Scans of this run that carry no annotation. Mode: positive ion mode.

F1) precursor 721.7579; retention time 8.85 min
pk 88.113 74; pk 268.304 9; pk 369.354 14; pk 370.358 21; pk 580.533 32; pk 606.540 10; pk 616.631 30; pk 634.645 100; pk 658.650 31; pk 704.571 8

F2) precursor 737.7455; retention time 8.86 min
pk 88.113 57; pk 264.269 18; pk 282.279 3; pk 614.622 8; pk 632.632 93; pk 638.640 2; pk 650.643 34; pk 737.745 100

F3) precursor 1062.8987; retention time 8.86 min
pk 413.265 11; pk 672.624 100; pk 1062.898 57

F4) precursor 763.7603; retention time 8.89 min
pk 88.114 13; pk 184.073 26; pk 447.328 20; pk 616.177 35; pk 617.174 15; pk 632.628 13; pk 646.647 65; pk 658.647 32; pk 664.662 63; pk 763.760 100

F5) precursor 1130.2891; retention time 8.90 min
pk 266.997 1; pk 281.050 2; pk 341.018 3; pk 355.068 9; pk 371.100 15; pk 429.086 7; pk 445.118 10; pk 503.108 1; pk 519.137 2; pk 1130.290 100

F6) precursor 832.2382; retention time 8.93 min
pk 221.084 8; pk 281.051 14; pk 341.018 5; pk 355.069 38; pk 415.036 5; pk 429.088 8; pk 503.107 8; pk 577.124 4; pk 815.206 3; pk 832.236 100

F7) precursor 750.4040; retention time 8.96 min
pk 88.114 2; pk 709.378 100; pk 750.403 17

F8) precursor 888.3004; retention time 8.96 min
pk 74.099 3; pk 261.223 2; pk 573.488 7; pk 575.504 8; pk 597.486 13; pk 599.496 4; pk 828.430 3; pk 835.729 2; pk 853.722 100; pk 888.294 22

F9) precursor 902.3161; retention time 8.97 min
pk 88.078 3; pk 88.113 27; pk 575.502 6; pk 605.472 3; pk 629.476 4; pk 815.702 3; pk 843.626 3; pk 867.694 4; pk 867.745 2; pk 902.312 100

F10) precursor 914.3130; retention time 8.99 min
pk 100.112 12; pk 597.483 9; pk 599.502 9; pk 601.530 7; pk 852.554 4; pk 861.717 3; pk 879.744 68; pk 897.748 3; pk 909.746 3; pk 914.312 100

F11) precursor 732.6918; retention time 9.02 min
pk 88.113 13; pk 184.072 9; pk 370.351 2; pk 373.269 1; pk 383.335 2; pk 547.320 3; pk 674.633 9; pk 697.642 2; pk 715.587 6; pk 732.693 100

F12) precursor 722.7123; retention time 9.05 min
pk 59.063 9; pk 425.359 3; pk 449.361 3; pk 575.500 2; pk 605.634 2; pk 607.566 3; pk 623.650 10; pk 646.649 3; pk 704.701 1; pk 722.710 100

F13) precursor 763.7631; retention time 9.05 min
pk 264.267 15; pk 282.278 2; pk 616.176 3; pk 628.634 8; pk 646.646 100; pk 664.657 33; pk 763.760 30

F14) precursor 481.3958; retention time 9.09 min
pk 88.114 58; pk 89.116 30; pk 90.121 4; pk 102.129 4; pk 394.242 4; pk 394.268 5; pk 413.265 11; pk 413.279 5; pk 421.221 11; pk 481.394 100

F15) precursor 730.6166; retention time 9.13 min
pk 88.113 4; pk 147.116 3; pk 161.130 3; pk 184.072 5; pk 327.239 4; pk 367.336 9; pk 369.352 100; pk 665.419 3; pk 695.578 26; pk 730.607 65

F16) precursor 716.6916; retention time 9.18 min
pk 59.063 25; pk 460.392 1; pk 601.539 1; pk 714.413 1; pk 716.688 100

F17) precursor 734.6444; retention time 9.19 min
pk 184.071 34; pk 337.268 16; pk 369.350 63; pk 385.006 11; pk 461.368 35; pk 495.435 25; pk 551.503 100; pk 641.621 15; pk 699.645 16; pk 717.682 12

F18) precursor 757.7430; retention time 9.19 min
pk 55.058 2; pk 83.087 6; pk 100.113 79; pk 337.241 2; pk 338.244 2; pk 697.582 7; pk 755.325 2; pk 757.738 100

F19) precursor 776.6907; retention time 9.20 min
pk 88.076 4; pk 88.113 14; pk 360.351 11; pk 369.350 5; pk 577.521 19; pk 591.353 7; pk 640.622 100; pk 675.659 19; pk 716.568 9; pk 759.727 8

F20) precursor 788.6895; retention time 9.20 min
pk 100.114 22; pk 184.072 100; pk 185.077 10; pk 369.346 8; pk 466.395 6; pk 577.504 6; pk 600.492 6; pk 603.521 11; pk 687.555 7; pk 771.631 6

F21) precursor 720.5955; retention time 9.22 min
pk 100.113 4; pk 335.220 4; pk 369.351 93; pk 579.531 19; pk 605.540 9; pk 660.563 4; pk 685.562 6; pk 685.587 3; pk 703.566 9; pk 720.588 100

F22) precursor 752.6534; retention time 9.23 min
pk 74.099 7; pk 88.077 27; pk 88.114 100; pk 361.275 7; pk 369.352 13; pk 647.568 5

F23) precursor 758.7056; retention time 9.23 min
pk 83.087 6; pk 100.113 100; pk 101.115 16; pk 184.072 50; pk 698.590 7

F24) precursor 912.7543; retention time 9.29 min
pk 575.505 5; pk 591.494 3; pk 599.504 4; pk 601.518 4; pk 613.481 7; pk 615.496 7; pk 639.499 3; pk 877.726 6; pk 895.735 15; pk 912.746 100

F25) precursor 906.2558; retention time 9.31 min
pk 207.032 1; pk 221.083 3; pk 281.049 4; pk 295.102 1; pk 341.017 5; pk 355.069 13; pk 429.087 19; pk 503.107 2; pk 889.226 1; pk 906.256 100

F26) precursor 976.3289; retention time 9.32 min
pk 88.077 2; pk 88.112 15; pk 789.650 1; pk 889.742 1; pk 891.530 1; pk 894.735 1; pk 914.541 1; pk 914.605 1; pk 959.633 3; pk 976.330 100

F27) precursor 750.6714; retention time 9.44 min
pk 88.113 37; pk 451.377 9; pk 477.391 28; pk 479.409 13; pk 493.427 8; pk 505.422 8; pk 521.454 8; pk 549.486 100; pk 563.504 8; pk 577.521 6

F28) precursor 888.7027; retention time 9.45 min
pk 543.436 11; pk 573.480 9; pk 575.500 98; pk 577.517 37; pk 589.480 39; pk 591.495 32; pk 601.518 10; pk 615.494 100; pk 853.728 25; pk 871.734 98

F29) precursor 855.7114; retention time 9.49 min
pk 59.063 4; pk 184.070 1; pk 551.499 1; pk 557.455 1; pk 599.515 1; pk 600.510 2; pk 770.629 11; pk 838.687 2; pk 852.977 1; pk 855.712 100

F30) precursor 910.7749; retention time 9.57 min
pk 575.501 10; pk 599.501 83; pk 601.516 100; pk 603.534 4; pk 611.462 6; pk 613.479 5; pk 623.499 10; pk 625.516 4; pk 875.711 5; pk 893.718 39

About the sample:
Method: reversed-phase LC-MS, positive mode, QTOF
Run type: pooled QC
Study: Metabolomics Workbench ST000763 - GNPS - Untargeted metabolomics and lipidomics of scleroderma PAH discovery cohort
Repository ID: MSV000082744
